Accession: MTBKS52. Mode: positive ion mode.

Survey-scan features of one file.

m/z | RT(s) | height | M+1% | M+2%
117.962 | 668 | 7.1e0 | - | -
114.972 | 668 | 6.1e0 | - | -
1009.403 | 668 | 9.1e0 | - | -
125.974 | 668 | 6.1e0 | - | -
186.962 | 669 | 3.6e1 | - | -
130.970 | 669 | 2.7e1 | - | -
110.023 | 669 | 2.4e1 | - | -
461.172 | 669 | 1.0e1 | - | -
302.975 | 669 | 7.1e0 | - | -
130.012 | 670 | 2.0e1 | - | -
775.390 | 670 | 1.7e1 | - | -
500.249 | 670 | 1.3e1 | - | -
113.967 | 671 | 4.0e1 | - | -
506.234 | 671 | 2.4e1 | - | -
338.256 | 671 | 1.0e1 | - | -
229.040 | 671 | 6.1e0 | - | -
527.212 | 671 | 5.6e1 | - | -
337.261 | 671 | 3.5e1 | - | -
100.018 | 671 | 1.2e1 | - | -
110.023 | 672 | 2.4e1 | - | -
113.019 | 672 | 1.5e1 | - | -
563.133 | 672 | 6.1e0 | - | -
158.007 | 673 | 3.1e1 | - | -
158.003 | 673 | 2.8e1 | - | -
112.525 | 673 | 1.4e1 | - | -
112.969 | 673 | 1.0e1 | - | -
128.957 | 674 | 3.0e1 | - | -
165.990 | 674 | 1.2e1 | - | -
452.221 | 674 | 3.6e1 | - | -
831.302 | 674 | 9.0e0 | - | -
287.622 | 675 | 1.5e1 | - | -
471.139 | 675 | 7.7e0 | - | -
101.015 | 675 | 6.1e0 | - | -
140.996 | 675 | 1.2e1 | - | -
145.952 | 675 | 9.7e0 | - | -
580.253 | 676 | 2.8e1 | - | -
601.221 | 676 | 2.2e1 | - | -
112.520 | 676 | 1.1e1 | - | -
112.963 | 676 | 1.1e1 | - | -
141.992 | 676 | 1.3e1 | - | -
561.230 | 677 | 2.3e1 | - | -
102.017 | 677 | 1.2e1 | - | -
130.974 | 677 | 1.6e1 | - | -
117.968 | 677 | 1.2e1 | - | -
620.222 | 677 | 1.2e1 | - | -
288.623 | 677 | 1.0e1 | - | -
638.141 | 677 | 7.1e0 | - | -
633.164 | 678 | 3.0e1 | - | -
502.287 | 678 | 8.1e0 | - | -
143.966 | 678 | 2.6e1 | - | -
113.022 | 679 | 2.0e1 | - | -
521.822 | 679 | 7.5e0 | - | -
101.514 | 679 | 7.1e0 | - | -
263.227 | 679 | 5.1e0 | - | -
537.268 | 679 | 5.1e1 | - | -
158.006 | 679 | 3.6e1 | - | -
261.219 | 679 | 1.9e1 | - | -
412.203 | 679 | 1.5e1 | - | -
832.310 | 679 | 7.1e0 | - | -
497.287 | 680 | 3.3e1 | - | -
568.190 | 680 | 1.2e1 | - | -
140.956 | 680 | 6.6e0 | - | -
597.269 | 680 | 6.1e0 | - | -
538.284 | 680 | 1.8e1 | - | -
171.986 | 680 | 7.1e0 | - | -
523.252 | 681 | 3.2e1 | - | -
497.279 | 681 | 3.0e1 | - | -
153.987 | 681 | 7.1e0 | - | -
603.213 | 681 | 7.1e0 | - | -
182.976 | 682 | 2.0e1 | - | -
145.961 | 682 | 1.2e1 | - | -
156.994 | 684 | 1.0e1 | - | -
142.965 | 684 | 7.1e0 | - | -
140.999 | 684 | 1.4e1 | - | -
117.964 | 684 | 9.6e0 | - | -
113.970 | 685 | 4.3e1 | - | -
130.016 | 685 | 1.8e1 | - | -
112.523 | 685 | 1.6e1 | - | -
113.020 | 685 | 1.5e1 | - | -
126.961 | 685 | 6.1e0 | - | -
158.004 | 686 | 2.6e1 | - | -
488.214 | 686 | 2.2e1 | - | -
165.999 | 686 | 1.0e1 | - | -
102.022 | 686 | 7.8e0 | - | -
259.194 | 687 | 1.3e1 | - | -
144.977 | 687 | 1.0e1 | - | -
460.261 | 687 | 8.1e0 | - | -
333.230 | 689 | 5.3e1 | - | -
527.210 | 689 | 3.7e1 | - | -
115.972 | 689 | 2.0e1 | - | -
505.232 | 689 | 1.7e1 | - | -
241.876 | 689 | 1.1e1 | - | -
302.964 | 689 | 7.1e0 | - | -
507.243 | 689 | 3.6e1 | - | -
480.259 | 689 | 1.5e1 | - | -
559.135 | 689 | 9.1e0 | - | -
529.223 | 690 | 3.3e1 | 24 | -
336.255 | 690 | 2.9e1 | - | -
111.525 | 690 | 2.4e1 | - | -
111.989 | 690 | 2.3e1 | - | -
